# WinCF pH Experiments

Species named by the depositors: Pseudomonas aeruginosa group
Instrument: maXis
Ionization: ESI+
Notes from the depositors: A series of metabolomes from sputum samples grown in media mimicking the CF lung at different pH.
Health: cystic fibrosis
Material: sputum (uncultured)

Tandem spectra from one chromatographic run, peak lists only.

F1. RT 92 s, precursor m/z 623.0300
623.0258[100]
618.0124[10]
585.1262[11]
558.0134[10]
549.8061[10]
540.9974[9]
540.0016[35]
534.1926[9]
477.9806[25]
475.9918[10]
462.8456[13]
455.9862[16]
435.9598[13]
421.1301[11]
414.9607[11]
399.6568[20]
394.3220[16]
376.3506[15]
365.1747[13]
357.1437[16]
354.9308[9]
311.0010[12]
288.9268[13]
272.9297[10]
259.0140[9]
217.1578[11]
150.0528[12]
135.0010[10]

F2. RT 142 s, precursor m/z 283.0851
276.1113[9]
231.2068[9]
226.1539[10]
224.0217[8]
213.9767[9]
213.0966[9]
203.0872[8]
202.8861[12]
184.9786[8]
180.0801[9]
179.0918[9]
173.9605[8]
167.0027[9]
160.0309[9]
155.0883[10]
152.0512[9]
138.0365[11]
137.0667[10]
136.0611[100]
135.1189[12]
129.1004[12]
127.0880[8]
120.0794[9]
115.0750[11]
110.1041[10]
110.0721[29]
95.0846[11]
94.0486[8]

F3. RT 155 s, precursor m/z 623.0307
623.0312[100]
621.5115[25]
574.0865[30]
558.0149[28]
541.0096[36]
540.0021[35]
521.2387[37]
520.9257[28]
482.1743[40]
475.9921[39]
450.9409[37]
442.1955[27]
418.9021[25]
391.9772[37]
345.1689[25]
331.0972[34]
323.9171[33]
322.1415[35]
314.9327[26]
313.1679[30]
308.9330[28]
292.0065[26]
291.9385[27]
285.1350[27]
270.0445[30]
269.9383[32]
196.9757[33]
96.9232[31]

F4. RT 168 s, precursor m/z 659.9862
507.2531[17]
497.7784[12]
489.6916[16]
484.7599[13]
473.3396[16]
473.2729[27]
472.2773[100]
454.2594[34]
426.1946[18]
380.1967[14]
373.1996[14]
355.1954[24]
349.1505[13]
339.1861[14]
338.1880[16]
337.1890[25]
337.1506[14]
320.1327[13]
318.1937[13]
311.1696[13]
256.1559[13]
256.1274[19]
229.1593[14]
229.0901[13]
228.1794[13]
171.1226[17]
152.0881[12]
129.1061[13]

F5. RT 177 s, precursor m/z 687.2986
687.3014[11]
556.1970[7]
555.2379[8]
440.2189[12]
412.1506[7]
411.2566[6]
411.1490[53]
393.1780[9]
393.1384[10]
392.1783[6]
376.1778[7]
280.1001[8]
279.0954[50]
278.1562[25]
277.1539[100]
251.1006[17]
250.1618[17]
249.1584[67]
249.0877[9]
248.0870[34]
231.0633[8]
230.0741[7]
199.1803[6]
157.0945[26]
137.0788[16]
136.0750[62]
133.0598[51]
107.0534[7]

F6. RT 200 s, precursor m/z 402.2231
373.2332[8]
354.8673[6]
350.1649[9]
341.1735[6]
325.1560[7]
303.0670[7]
302.6696[7]
302.1653[22]
256.1716[7]
255.1685[10]
254.1592[18]
237.1355[13]
230.1592[7]
214.1484[7]
207.1096[8]
203.1032[11]
201.1209[15]
199.1792[22]
186.1129[7]
185.0997[8]
173.1272[100]
169.0718[6]
167.0772[7]
129.1059[7]
128.1073[10]
127.9679[7]
110.0735[9]
81.9182[7]

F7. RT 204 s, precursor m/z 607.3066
447.2141[19]
416.2249[27]
405.1711[28]
389.2145[15]
362.2169[20]
361.2204[43]
348.1515[20]
335.1355[20]
334.1387[27]
318.1259[15]
309.1458[20]
283.0575[15]
278.1275[15]
277.1570[17]
277.1157[47]
249.1160[19]
244.1281[15]
243.1488[15]
242.1457[100]
219.0966[50]
206.1001[24]
205.0958[51]
201.0876[44]
185.1267[44]
177.0993[22]
157.1326[48]
121.0892[24]
120.0796[46]

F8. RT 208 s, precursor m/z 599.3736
579.2559[11]
557.8194[12]
537.3031[14]
507.6814[10]
425.9247[14]
390.1766[11]
380.1859[11]
340.1168[11]
312.1169[11]
298.1799[15]
295.1670[12]
288.1806[11]
287.1791[16]
286.1747[100]
235.1436[14]
221.0387[11]
215.1390[70]
212.1524[11]
211.1414[31]
210.1385[10]
205.1063[11]
187.1440[32]
187.1062[11]
183.1479[19]
171.1042[10]
136.0769[18]
129.1000[14]
112.0881[10]

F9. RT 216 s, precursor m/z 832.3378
830.2188[7]
815.2352[6]
812.4792[6]
700.2389[6]
639.1888[12]
627.2078[8]
622.8347[7]
615.3417[8]
585.0491[6]
580.8401[6]
572.3298[7]
548.5482[6]
472.1849[8]
394.1640[6]
340.1349[11]
328.2183[9]
231.1613[14]
230.1586[14]
229.1533[100]
229.0958[6]
228.8702[7]
227.0754[7]
211.1395[8]
209.7669[7]
204.0826[6]
193.9076[9]
183.1455[7]
173.0728[8]

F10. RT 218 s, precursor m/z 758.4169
665.8754[9]
665.3843[5]
642.3676[4]
614.8467[7]
613.3929[4]
609.8318[5]
558.2982[4]
509.7526[5]
490.2454[4]
451.9289[5]
430.1934[5]
422.2445[5]
401.2401[7]
375.1408[4]
373.1914[5]
331.1801[5]
305.0912[4]
288.1526[31]
270.1597[5]
215.1355[5]
203.0985[5]
201.1030[5]
195.9836[5]
193.2410[6]
189.1191[5]
188.1125[11]
187.1066[100]
142.1252[6]

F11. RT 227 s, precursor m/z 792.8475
780.2893[8]
701.2268[7]
699.2381[11]
657.3210[8]
639.3536[8]
628.7575[7]
622.3194[8]
603.9069[8]
603.2330[7]
584.2227[8]
560.2393[11]
559.2415[10]
518.2477[8]
490.2720[9]
476.2586[9]
460.1727[9]
455.1718[10]
378.1809[8]
344.1392[8]
328.2397[9]
326.9183[7]
314.1465[7]
277.1163[8]
230.1576[11]
229.2062[8]
229.1521[100]
216.0959[7]
138.1674[8]

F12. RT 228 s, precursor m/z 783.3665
665.4081[13]
618.8779[11]
581.3007[11]
579.2758[38]
552.2742[11]
551.2756[26]
531.9763[11]
506.1779[11]
488.2233[11]
466.1910[44]
438.2003[12]
421.1669[10]
416.2373[19]
415.2316[100]
412.2848[10]
370.1719[11]
370.1387[17]
369.1382[67]
331.9839[11]
293.1947[10]
274.0965[10]
234.8664[10]
215.0628[12]
211.1446[17]
183.1480[16]
182.0782[11]
136.0772[11]
101.0722[10]

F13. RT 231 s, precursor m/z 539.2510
470.7437[7]
439.2242[8]
377.6838[8]
360.1932[7]
342.2281[9]
297.1751[7]
289.0891[10]
284.1523[8]
279.1684[7]
264.1439[15]
263.1370[100]
249.1224[18]
245.0765[8]
228.1300[9]
219.1455[7]
200.1829[7]
200.1351[7]
199.1825[7]
190.9052[7]
187.1094[9]
172.0702[8]
165.0503[7]
161.0535[7]
155.0958[11]
153.9025[7]
146.0934[9]
141.1270[9]
129.1014[16]

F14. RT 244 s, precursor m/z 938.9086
798.3279[5]
700.2419[4]
653.3671[4]
602.2272[3]
584.2155[6]
516.2310[4]
511.7336[3]
470.2475[3]
466.1314[4]
445.0000[4]
443.3071[7]
442.3066[30]
442.1156[4]
441.3058[100]
428.3277[3]
422.3424[4]
416.2452[4]
378.1497[3]
344.2481[3]
340.1419[4]
324.1959[3]
310.2099[11]
273.1563[4]
232.1697[5]
231.2154[3]
231.1698[21]
226.0851[5]
211.1438[4]

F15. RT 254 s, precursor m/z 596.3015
550.8094[15]
474.7679[18]
443.4632[18]
410.7125[14]
351.2150[16]
328.8839[13]
323.2272[14]
295.1605[15]
268.1013[14]
237.1232[13]
230.1534[14]
205.0951[36]
203.0988[14]
190.1261[21]
190.0823[13]
189.0718[22]
188.0965[15]
188.0679[100]
187.1042[14]
183.1474[27]
182.0757[13]
177.1104[17]
169.0849[14]
150.0530[13]
146.9597[14]
146.0647[17]
132.0993[27]
120.0817[12]

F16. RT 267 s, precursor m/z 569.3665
555.3835[6]
470.2636[9]
469.3133[5]
456.3188[6]
441.7988[4]
441.3185[7]
440.3213[11]
398.7652[6]
390.2560[4]
389.7614[6]
342.1994[15]
341.2566[5]
337.2271[4]
328.2237[6]
327.2398[7]
296.1971[4]
242.1812[4]
242.1496[21]
230.1565[8]
230.1210[9]
229.1541[100]
229.1177[28]
228.1698[4]
222.1485[4]
201.1230[17]
183.1528[4]
164.9134[4]
129.1005[6]

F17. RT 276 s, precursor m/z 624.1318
622.1451[6]
622.0267[100]
569.3187[5]
533.2509[6]
530.2028[5]
504.7694[5]
504.2655[6]
502.9401[6]
490.4564[7]
446.8467[6]
439.1820[5]
337.0952[6]
329.8212[6]
306.9478[6]
298.1624[8]
267.1350[5]
233.1511[5]
215.1362[7]
197.1261[7]
188.1493[6]
187.1415[15]
185.1242[6]
178.1141[6]
148.0579[6]
141.0654[5]
136.0770[6]
129.1035[5]
105.0695[5]

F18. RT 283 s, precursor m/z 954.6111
785.1271[9]
729.3918[8]
728.2434[9]
722.3761[11]
683.3511[10]
628.3741[9]
606.1858[9]
510.2590[11]
506.3167[10]
493.2610[8]
493.1948[8]
489.2969[42]
488.3005[100]
486.7444[10]
470.3128[9]
468.3233[8]
467.3304[12]
452.8511[9]
449.3158[24]
433.2916[10]
430.2970[9]
414.2933[10]
242.1448[9]
240.2339[13]
235.1255[8]
197.1264[8]
140.0594[14]
121.1098[9]

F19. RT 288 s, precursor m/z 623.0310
623.0272[100]
558.0089[38]
551.4718[21]
540.0149[56]
477.9983[35]
455.9895[28]
437.2067[36]
416.9760[22]
386.1822[26]
380.6824[24]
380.2830[21]
369.2393[22]
350.1316[25]
326.7675[20]
305.1296[26]
259.0110[24]
237.1200[20]
207.0954[21]
184.0685[20]
179.1079[20]
159.0895[21]
158.8363[22]
156.0777[27]
149.0999[26]
141.1034[28]
122.0610[28]
120.0817[27]
55.0400[23]

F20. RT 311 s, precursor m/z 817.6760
790.0126[9]
727.0840[8]
675.9241[8]
633.5009[10]
626.4463[7]
610.9020[8]
570.0352[8]
476.2364[8]
438.2042[7]
402.2876[9]
400.8019[9]
375.1830[10]
353.2886[8]
312.9671[7]
274.0883[8]
270.1389[9]
259.1227[8]
253.1800[8]
247.2188[10]
234.1234[11]
186.0910[8]
185.0753[13]
184.0725[100]
179.0332[9]
132.1089[11]
120.0772[9]
118.0847[9]
69.0323[10]

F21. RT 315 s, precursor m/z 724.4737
602.2759[12]
565.1055[10]
516.0187[11]
498.8385[12]
487.0332[11]
473.0232[11]
472.2065[10]
443.0899[11]
439.1998[20]
438.1961[32]
437.1924[100]
431.0265[11]
397.0303[10]
369.2771[13]
334.9673[10]
333.1581[13]
325.9053[13]
310.2687[12]
300.9423[16]
296.1443[12]
282.2721[16]
280.2686[11]
218.0843[13]
209.9799[13]
184.0670[13]
143.0413[16]
135.0934[14]
133.0817[16]

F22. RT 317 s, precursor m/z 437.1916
437.1921[100]
416.0669[12]
374.0405[11]
367.1908[12]
326.2393[11]
304.1198[23]
303.1236[17]
303.1186[12]
296.8632[10]
296.2607[11]
287.1085[12]
287.0142[13]
285.1248[11]
280.9946[10]
277.1493[11]
268.1237[12]
267.0930[19]
266.2835[22]
260.9281[13]
239.1085[11]
228.9725[11]
223.1062[12]
202.1026[14]
186.1291[11]
164.9285[11]
154.9398[12]
147.0463[11]
126.9714[10]

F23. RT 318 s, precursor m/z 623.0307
623.0305[100]
598.9247[42]
558.0196[40]
540.0625[50]
540.0071[56]
532.1456[29]
477.9718[30]
475.9938[30]
438.1988[41]
437.1834[70]
409.1665[31]
408.9936[32]
406.9781[33]
385.2527[31]
379.1478[29]
365.1672[32]
326.9074[29]
325.2527[36]
312.1941[32]
291.9383[38]
274.9333[31]
231.0949[30]
229.1470[32]
227.1744[31]
215.1355[37]
199.1239[33]
167.0617[32]
94.1025[36]

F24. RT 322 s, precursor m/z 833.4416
796.1368[6]
772.9647[5]
689.6379[5]
645.2927[6]
568.9632[5]
564.9496[6]
517.1528[6]
516.3078[5]
494.5679[7]
440.2020[5]
439.1999[9]
438.2643[9]
438.1945[18]
437.2512[7]
437.1901[100]
427.2793[6]
423.3070[5]
420.2414[5]
419.2394[8]
407.1343[5]
274.1065[5]
252.9176[5]
217.0669[5]
209.1139[7]
198.0902[5]
184.0698[15]
172.0805[5]
115.0813[5]

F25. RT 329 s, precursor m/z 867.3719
701.2424[9]
701.0370[8]
674.0087[8]
644.0110[8]
629.2559[9]
599.2021[8]
572.7867[10]
538.2941[8]
524.9527[10]
491.3112[9]
455.1707[16]
454.2519[12]
454.1667[21]
453.1651[100]
442.7932[8]
438.1957[8]
437.1928[10]
401.1126[8]
376.2081[9]
371.2471[8]
335.0876[7]
331.1947[14]
251.7652[11]
249.1416[11]
243.1478[9]
230.1079[8]
144.0535[9]
119.0882[7]

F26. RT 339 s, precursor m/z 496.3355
494.5587[10]
478.5558[4]
437.1957[14]
409.1825[5]
365.3647[5]
358.1812[6]
337.2816[4]
323.0159[4]
313.2881[5]
313.1184[5]
312.2643[5]
311.2570[8]
306.8818[5]
283.9880[5]
273.0085[4]
256.9706[5]
206.9436[4]
201.9613[6]
196.9950[5]
186.0748[8]
185.0745[18]
184.0721[100]
173.1591[5]
154.0824[4]
110.0873[5]
105.1083[4]
104.1076[9]
85.8668[5]

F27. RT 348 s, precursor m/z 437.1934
437.1916[100]
434.2894[5]
319.1624[5]
303.1194[28]
299.2563[8]
289.0927[4]
287.9852[5]
284.2968[5]
267.2820[6]
267.0803[4]
266.9698[5]
266.2828[57]
259.0957[6]
243.2318[5]
227.2016[4]
204.0574[5]
189.0068[5]
182.0810[5]
170.0866[5]
155.0078[17]
153.1292[5]
133.0590[5]
120.0804[6]
118.0818[4]
110.0738[5]
100.9764[6]
95.0867[6]
51.9697[7]

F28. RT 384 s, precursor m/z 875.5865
838.2626[5]
621.2980[4]
605.6405[5]
605.5469[6]
602.5202[5]
601.5104[6]
592.0175[4]
578.6339[5]
578.5223[5]
577.5199[17]
575.5049[8]
549.2610[4]
533.7196[4]
530.3497[5]
478.4472[5]
457.7962[4]
440.3094[6]
439.2996[29]
438.2961[100]
421.2852[5]
285.3011[6]
284.2912[9]
282.2889[6]
258.2820[5]
184.0722[9]
155.0116[4]
142.0249[5]
101.0681[4]

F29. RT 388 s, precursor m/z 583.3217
537.5701[13]
522.2916[15]
485.2845[14]
482.3246[14]
479.3345[15]
477.2261[13]
342.3027[17]
341.3066[48]
320.2282[13]
310.2303[13]
307.1798[26]
302.1367[14]
297.1989[15]
282.0985[14]
279.2247[15]
279.0427[13]
267.2716[21]
243.0188[22]
227.0156[15]
221.1331[15]
189.1240[14]
184.0730[13]
177.1154[15]
176.9911[16]
165.1685[15]
155.0093[100]
109.1010[14]
104.0574[14]

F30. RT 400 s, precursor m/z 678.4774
662.4559[8]
495.2402[8]
424.9083[7]
384.1616[7]
335.2599[13]
299.2177[7]
292.2307[15]
291.2312[43]
289.2224[8]
248.2151[8]
236.1385[8]
235.1341[9]
222.1396[8]
211.1271[7]
195.1249[7]
186.0768[10]
185.0747[17]
184.0713[100]
177.1108[34]
175.0936[8]
165.0916[7]
157.1250[7]
134.0852[7]
133.0847[51]
131.0697[7]
125.0015[7]
107.0842[8]
95.0886[7]

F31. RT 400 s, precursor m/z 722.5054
722.5059[4]
720.5880[3]
706.4876[3]
705.4682[3]
681.4848[3]
579.7444[3]
425.3960[3]
335.2516[6]
292.2396[3]
291.2293[13]
289.2133[5]
248.2099[4]
235.1331[3]
209.1095[3]
191.1050[5]
185.0759[13]
184.0725[100]
183.1716[3]
177.1101[9]
176.0354[3]
175.0940[6]
165.0888[4]
147.9469[3]
133.0858[19]
131.0683[6]
124.9979[3]
121.0639[3]
99.1075[3]

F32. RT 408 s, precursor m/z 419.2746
419.2740[100]
360.6991[12]
336.3627[8]
333.1578[17]
311.2924[9]
297.1102[10]
293.1414[14]
292.2954[10]
292.1289[9]
279.1148[9]
264.2712[9]
257.1845[12]
252.9749[13]
247.1910[9]
232.0995[8]
229.0029[9]
223.0500[9]
188.1387[9]
185.1056[11]
159.0783[9]
155.0084[17]
147.1174[10]
140.0524[9]
136.9319[18]
127.0388[12]
121.1076[8]
95.0886[10]
95.0595[9]

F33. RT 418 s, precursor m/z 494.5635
494.5633[100]
492.3290[10]
491.3466[11]
479.2347[8]
477.3307[10]
424.3223[8]
413.3254[8]
355.3159[17]
338.3392[16]
333.2708[8]
322.3283[8]
321.3320[20]
320.3280[80]
265.0666[7]
249.1417[11]
244.2619[10]
227.1775[8]
173.0233[8]
172.1328[8]
160.0939[8]
156.0106[9]
155.0118[8]
133.0835[14]
128.1006[8]
126.1285[8]
120.0642[9]
111.1201[11]
109.1135[9]

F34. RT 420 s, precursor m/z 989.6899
836.2211[5]
798.5396[5]
740.5462[5]
734.5646[6]
595.2577[6]
572.4491[6]
572.3757[6]
546.3757[7]
546.3550[6]
528.4655[6]
526.2793[6]
525.3749[35]
524.3707[100]
510.4397[5]
499.3274[6]
485.5345[6]
470.3470[9]
466.3271[5]
413.4883[6]
364.2487[9]
350.1735[9]
349.3603[6]
349.2668[10]
349.1799[6]
340.1609[5]
184.0729[14]
132.1006[6]
112.0860[7]

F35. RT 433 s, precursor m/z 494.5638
494.5638[100]
480.3237[5]
479.3240[5]
435.4170[5]
372.3246[4]
338.3489[6]
338.2100[5]
321.3281[6]
320.3282[13]
316.9929[5]
308.3291[4]
308.1093[4]
291.2633[4]
289.3091[6]
270.3126[12]
254.9961[5]
252.2641[5]
243.2876[4]
239.1550[4]
198.0513[6]
195.1194[4]
185.0759[6]
184.0752[5]
173.0783[5]
143.0344[7]
133.0837[8]
107.0842[4]
105.1248[5]

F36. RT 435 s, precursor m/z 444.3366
444.3343[100]
380.0545[29]
357.2343[27]
354.1837[32]
331.2365[22]
331.2080[24]
321.2326[19]
311.3030[23]
302.0922[23]
289.1400[24]
247.0942[19]
231.0771[19]
195.1694[19]
193.1585[20]
190.9602[29]
178.9697[31]
164.9200[29]
163.0146[20]
157.0104[26]
149.0660[30]
145.1053[19]
135.0012[22]
129.1377[18]
123.1153[24]
118.0689[30]
104.1163[24]
100.0776[20]
98.8643[32]

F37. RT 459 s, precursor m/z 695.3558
692.5330[10]
638.2998[11]
637.2930[20]
617.4292[10]
583.2762[11]
582.2559[19]
581.2419[17]
552.5219[7]
525.1893[10]
520.1450[7]
457.2263[10]
423.3847[10]
381.2833[9]
378.2773[11]
372.0746[9]
361.4427[9]
361.2839[7]
305.2334[8]
268.1236[9]
186.2131[8]
185.0769[14]
184.0712[100]
169.0872[9]
166.1406[11]
144.0797[10]
125.0013[10]
118.8583[10]
109.0989[8]

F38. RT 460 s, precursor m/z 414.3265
382.3435[57]
359.2390[50]
359.2088[50]
347.2618[62]
337.1999[59]
331.2125[100]
327.2163[48]
305.2195[53]
298.3169[65]
293.1723[53]
269.1792[47]
253.1642[50]
229.1108[64]
210.9604[52]
210.1182[64]
184.0702[74]
163.0396[48]
154.9373[56]
151.1162[71]
147.1185[48]
147.0390[67]
143.0270[47]
141.0914[49]
130.0630[51]
125.0002[66]
113.0539[69]
110.1081[53]
104.1040[50]

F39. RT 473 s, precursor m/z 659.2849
659.2861[100]
640.3138[16]
638.2983[10]
621.8879[10]
584.2559[10]
583.2361[17]
582.2558[11]
564.3689[11]
393.2570[11]
377.2652[10]
363.2766[11]
338.3119[10]
303.3023[10]
291.2324[11]
211.0934[14]
188.1031[10]
184.0684[19]
177.1155[10]
175.1028[11]
133.0844[49]
132.0976[12]
126.0615[10]
124.0835[15]
119.0862[12]
117.0881[15]
117.0666[10]
111.1221[14]
108.0881[15]

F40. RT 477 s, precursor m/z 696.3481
694.6676[10]
693.5030[11]
688.5045[10]
660.2851[11]
659.2845[28]
639.3616[14]
639.3074[14]
638.3029[45]
637.3051[49]
635.8751[12]
623.5198[10]
582.2375[12]
581.2407[59]
543.7963[11]
525.1760[32]
514.3677[11]
479.2463[10]
394.0971[15]
381.3146[11]
369.2353[13]
272.1488[11]
265.2478[12]
204.8901[10]
186.0749[10]
184.0969[22]
184.0707[100]
163.1439[12]
136.0795[10]

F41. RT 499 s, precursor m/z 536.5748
536.5739[100]
521.4923[8]
488.2974[8]
397.3622[14]
341.3605[11]
316.3273[11]
286.3107[12]
284.2935[8]
282.3055[8]
265.2491[12]
257.2443[9]
257.1554[10]
256.2586[43]
237.1717[9]
219.1732[10]
209.2260[10]
184.0697[15]
176.0694[9]
172.9682[8]
161.0382[8]
156.1396[9]
153.1241[10]
144.0749[11]
136.0747[10]
133.0886[8]
121.0637[9]
105.0349[10]
104.1044[23]

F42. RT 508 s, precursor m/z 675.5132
675.5181[39]
599.6063[5]
495.5680[6]
494.5700[6]
423.3320[5]
409.1265[8]
408.1381[5]
407.1428[7]
377.2663[5]
375.2990[5]
364.2563[8]
322.2450[5]
321.2360[6]
317.2440[6]
313.2695[5]
311.2502[6]
282.2958[6]
279.2714[7]
232.1357[6]
221.2279[7]
185.0757[24]
184.1197[6]
184.0718[100]
177.0891[6]
144.1156[8]
138.0529[11]
124.1199[8]
117.0924[7]

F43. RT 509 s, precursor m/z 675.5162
675.5128[50]
672.9410[8]
522.3828[6]
494.5590[6]
377.2702[9]
351.2593[6]
337.2964[6]
337.2562[7]
322.2520[7]
321.2698[6]
321.2346[7]
314.2769[6]
313.2713[9]
283.1748[8]
279.2714[6]
265.2511[7]
265.1540[6]
263.2283[6]
257.2321[6]
217.1052[6]
211.1599[7]
185.0701[7]
184.0720[100]
151.1443[7]
149.1314[7]
135.0866[6]
129.0518[7]
95.0885[7]

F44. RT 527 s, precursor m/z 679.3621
677.5190[13]
676.5244[22]
676.3174[7]
675.5076[11]
643.2800[14]
622.3096[10]
621.3096[19]
565.2512[15]
510.1908[7]
453.1204[8]
336.1764[9]
335.1772[17]
280.1555[7]
280.1146[10]
279.1120[17]
271.2026[11]
264.2687[7]
243.1695[9]
243.0052[6]
213.1683[6]
185.0725[9]
184.0722[100]
166.0869[6]
157.1049[6]
149.0239[7]
133.0909[7]
124.9962[9]
121.1031[9]

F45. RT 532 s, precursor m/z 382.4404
382.4401[100]
380.4079[7]
366.2022[10]
319.8310[4]
295.1063[7]
270.3163[11]
264.2620[11]
244.1538[8]
243.2880[8]
228.1438[12]
215.1128[4]
214.2566[13]
212.2334[5]
205.1609[10]
196.9929[9]
186.2300[11]
185.0681[6]
184.0770[9]
158.1885[9]
149.1391[10]
135.0430[8]
130.1564[7]
123.0405[11]
113.1325[8]

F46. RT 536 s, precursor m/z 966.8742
770.5542[7]
767.5859[7]
684.5564[7]
648.0275[7]
644.3136[6]
643.2879[9]
626.7153[7]
622.3021[7]
498.1962[7]
497.3232[6]
496.5706[9]
496.2989[6]
495.5691[62]
495.3575[7]
495.3029[11]
494.5656[100]
494.3868[6]
494.2012[6]
493.7064[7]
483.5259[8]
426.4744[7]
390.2747[7]
368.4221[7]
350.2596[10]
349.2327[6]
348.2146[7]
348.1516[6]
184.0761[13]

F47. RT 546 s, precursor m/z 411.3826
409.4672[24]
409.3968[31]
395.4094[37]
366.3695[44]
351.3719[44]
312.3214[27]
299.2250[40]
275.1681[32]
269.3041[26]
264.2667[35]
230.1930[38]
215.2119[33]
205.0812[33]
195.1142[41]
189.7977[62]
184.0700[76]
179.1508[45]
175.1086[41]
158.1585[41]
145.1199[49]
130.1564[37]
128.1504[33]
113.0966[25]
109.1048[100]
98.1030[53]

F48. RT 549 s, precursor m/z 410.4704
410.4703[100]
403.9127[9]
388.0323[9]
369.2931[7]
355.2535[5]
349.2545[5]
345.8527[6]
339.3991[11]
326.3367[6]
318.1300[8]
315.3035[6]
293.2886[5]
282.2793[8]
265.2610[6]
264.2713[5]
216.1896[4]
214.2475[7]
207.1270[7]
186.2134[5]
185.0786[5]
184.0748[16]
157.0702[8]
151.0090[4]
139.0708[10]
134.1066[7]
124.9971[6]
121.0989[7]
98.9829[6]

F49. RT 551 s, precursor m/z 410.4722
410.4720[100]
408.4525[11]
395.3776[9]
392.4188[11]
390.3739[10]
381.2184[10]
380.1480[11]
354.2655[13]
352.3488[11]
331.2642[11]
327.2210[10]
314.8487[13]
298.1394[12]
282.0893[13]
270.3096[10]
264.2708[21]
248.1017[15]
200.2339[9]
184.0704[56]
172.1671[13]
172.1332[13]
161.1295[15]
156.0830[12]
155.1556[10]
150.0281[11]
125.0017[9]
109.1023[12]
104.1104[18]

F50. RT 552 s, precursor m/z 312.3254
312.3250[100]
286.2612[12]
271.2550[13]
271.1633[7]
270.2705[14]
266.0681[8]
230.1326[9]
188.0900[13]
172.0811[8]
149.0808[14]
148.0840[15]
131.0764[14]
130.1201[27]
125.8967[16]
116.1096[16]

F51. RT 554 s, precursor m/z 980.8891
976.9501[11]
831.6008[12]
782.5782[13]
768.5784[17]
766.5793[11]
742.5170[14]
653.5606[11]
561.5161[12]
503.4983[30]
502.4951[25]
502.3972[14]
502.3571[18]
501.3864[11]
496.6795[12]
496.5663[51]
495.5667[55]
494.5670[100]
494.4227[23]
482.5260[14]
481.4350[14]
480.5021[14]
476.3456[11]
309.2686[19]
269.1373[19]
184.0743[18]
156.1349[12]
126.0638[15]
109.0513[19]
